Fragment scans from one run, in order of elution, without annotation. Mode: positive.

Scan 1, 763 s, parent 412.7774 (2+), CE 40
mz height
67.176 15.4
71.073 19.3
82.683 15.9
86.097 25.5
93.593 18.4
121.509 14.1
163.014 19.6
219.056 18.6
271.411 17.5
319.193 25.3
337.203 100.0
355.996 19.0
483.372 19.5
506.359 65.1

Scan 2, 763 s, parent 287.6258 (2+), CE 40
mz height
73.362 26.5
83.060 47.8
86.097 37.7
92.083 100.0
135.338 33.0
165.115 31.5
185.674 31.4
266.132 30.1
304.452 29.5
314.769 34.4

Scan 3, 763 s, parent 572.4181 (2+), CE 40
mz height
87.044 11.5
89.060 100.0
101.060 11.4
101.096 19.0
103.075 38.4
133.086 19.1
145.123 10.1
147.102 7.2
159.138 21.0
184.073 11.1
191.127 6.2
203.164 6.2
346.518 5.4
469.154 5.8

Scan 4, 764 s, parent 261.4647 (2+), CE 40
mz height
50.119 88.2
196.523 100.0

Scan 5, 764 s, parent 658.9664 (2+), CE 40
mz height
125.353 60.8
133.086 100.0
139.351 49.5
249.815 69.1
400.911 63.0
528.884 71.6
542.398 57.2
1303.958 74.5

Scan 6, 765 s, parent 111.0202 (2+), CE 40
mz height
73.702 5.0
87.004 50.4
88.004 64.4
88.503 19.0
89.002 18.4
96.009 17.9
97.010 100.0
98.007 16.9
98.512 5.0
106.015 7.7
113.963 24.6
115.964 34.1
131.974 6.7
133.975 15.4

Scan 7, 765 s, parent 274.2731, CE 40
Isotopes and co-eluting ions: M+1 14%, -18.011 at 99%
mz height
50.661 47.0
67.531 38.4
69.571 37.5
71.477 35.8
155.975 48.0
274.274 100.0

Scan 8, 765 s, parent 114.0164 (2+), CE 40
mz height
59.521 10.8
68.526 6.5
71.029 100.0
71.530 6.3
74.060 5.6
80.034 46.6
80.535 4.3
82.537 19.7
90.001 4.9
91.001 10.1
91.542 4.5
99.006 11.5
100.006 6.5
121.966 6.2

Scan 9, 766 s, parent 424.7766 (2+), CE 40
mz height
65.492 12.3
67.549 12.5
69.113 11.1
72.086 11.1
86.097 55.8
102.525 13.6
125.000 12.0
163.016 17.7
289.008 11.9
343.195 100.0
389.697 13.3
411.466 12.4
506.360 47.7
786.469 13.0

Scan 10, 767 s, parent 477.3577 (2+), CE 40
mz height
74.994 10.3
89.059 100.0
94.305 11.3
98.133 11.0
101.096 14.0
103.076 45.8
115.113 10.5
145.122 12.3
147.102 12.8
159.137 12.3
163.974 13.1
191.126 11.0
298.848 11.3

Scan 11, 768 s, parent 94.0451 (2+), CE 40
mz height
59.521 13.7
62.024 6.2
68.526 10.5
71.029 100.0
71.530 12.9
72.028 4.2
80.034 51.1
80.535 8.6
82.537 10.8

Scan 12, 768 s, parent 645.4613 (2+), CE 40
mz height
89.060 100.0
103.075 43.3
133.086 17.6
147.101 21.1
159.138 17.7
177.113 10.9
191.127 10.9
203.164 11.9
251.792 10.4
264.355 11.3
321.376 11.0
333.097 11.4
1100.096 13.4
1285.741 12.4

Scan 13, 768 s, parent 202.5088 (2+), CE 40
mz height
75.477 84.5
88.920 80.2
213.372 85.4
302.033 100.0
314.816 78.4
336.941 86.0

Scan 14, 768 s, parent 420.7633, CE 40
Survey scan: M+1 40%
mz height
73.906 50.4
86.097 100.0
125.000 49.2
394.068 56.2

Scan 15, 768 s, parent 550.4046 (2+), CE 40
mz height
83.085 8.5
87.044 11.2
89.060 100.0
101.063 9.1
101.096 8.7
103.076 31.7
131.107 9.0
133.085 10.2
147.102 11.3
159.138 14.6
203.164 7.1
232.212 7.9
874.208 7.1
962.749 8.2

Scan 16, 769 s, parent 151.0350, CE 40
mz height
87.004 4.5
88.004 63.5
97.010 100.0
106.015 13.5
111.020 10.0
115.964 20.4
116.972 9.7
133.975 17.0
138.980 5.3

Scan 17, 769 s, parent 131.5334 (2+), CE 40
mz height
87.004 8.4
88.004 62.5
89.002 17.2
97.010 100.0
98.007 26.9
99.512 21.8
100.510 5.4
106.015 12.8
108.517 9.6
115.964 21.3
116.972 9.0
117.959 4.8
133.974 14.6
138.980 4.7

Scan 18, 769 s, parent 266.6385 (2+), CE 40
mz height
51.322 28.9
54.743 27.3
85.494 27.9
104.539 33.7
106.170 28.0
192.911 45.3
210.921 100.0
219.131 30.0
266.637 31.8

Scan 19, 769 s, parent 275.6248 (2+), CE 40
mz height
50.394 92.4
70.204 100.0
100.243 98.1
230.691 97.1
262.145 93.0
428.077 95.1

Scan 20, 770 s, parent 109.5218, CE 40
mz height
72.937 6.1
74.998 10.1
84.003 5.2
86.007 4.4
87.004 100.0
96.009 20.5

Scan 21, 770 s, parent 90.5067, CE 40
mz height
64.706 94.1
67.325 100.0

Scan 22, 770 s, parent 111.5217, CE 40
mz height
88.004 78.1
89.002 24.0
97.009 100.0
98.007 56.5
106.015 7.6

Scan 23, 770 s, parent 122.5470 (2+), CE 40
mz height
56.965 79.2
58.505 8.7
67.510 36.2
70.013 6.3
76.515 39.9
79.018 75.7
85.521 5.6
88.023 100.0
88.525 4.3
90.526 7.8
97.029 9.4
99.531 9.9

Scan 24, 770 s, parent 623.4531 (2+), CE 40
mz height
87.080 12.3
89.060 100.0
101.063 9.6
101.096 9.7
103.075 11.3
147.101 16.7
158.299 9.0
159.138 12.3
185.620 10.2
203.589 9.3
425.760 10.3
714.120 10.4
962.224 10.2
1194.032 11.3

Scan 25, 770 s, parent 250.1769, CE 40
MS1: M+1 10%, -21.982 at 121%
mz height
53.003 19.3
61.084 22.1
224.203 22.7
250.178 100.0

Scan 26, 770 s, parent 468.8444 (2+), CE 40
mz height
69.618 67.1
91.031 76.6
108.098 78.8
131.877 74.2
132.020 84.1
179.049 83.9
180.665 85.7
363.920 89.6
627.218 99.6
628.067 100.0

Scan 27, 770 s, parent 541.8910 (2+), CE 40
mz height
76.024 18.5
84.776 21.6
86.096 27.6
89.060 82.8
95.787 17.8
103.075 19.9
104.107 74.1
105.014 20.2
105.884 18.2
159.138 29.8
184.073 100.0
602.452 20.5
607.448 20.3

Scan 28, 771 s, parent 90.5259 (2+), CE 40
mz height
52.281 93.7
63.997 81.7
85.243 83.2
85.922 96.8
106.397 83.8
109.815 84.1
117.499 91.5
148.370 100.0
175.254 91.7

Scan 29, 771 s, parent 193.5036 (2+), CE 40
mz height
58.065 16.4
84.937 17.8
92.076 49.9
102.948 74.4
107.049 21.1
120.959 15.0
125.964 86.6
135.044 77.4
143.975 72.9
155.974 100.0
178.991 24.7
260.468 14.6
306.972 11.9
344.552 13.7

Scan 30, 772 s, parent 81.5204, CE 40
mz height
54.034 100.0
55.093 10.7
74.224 10.0
76.473 9.3

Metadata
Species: Canis lupus familiaris
MS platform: Thermo Q Exactive Orbitrap
This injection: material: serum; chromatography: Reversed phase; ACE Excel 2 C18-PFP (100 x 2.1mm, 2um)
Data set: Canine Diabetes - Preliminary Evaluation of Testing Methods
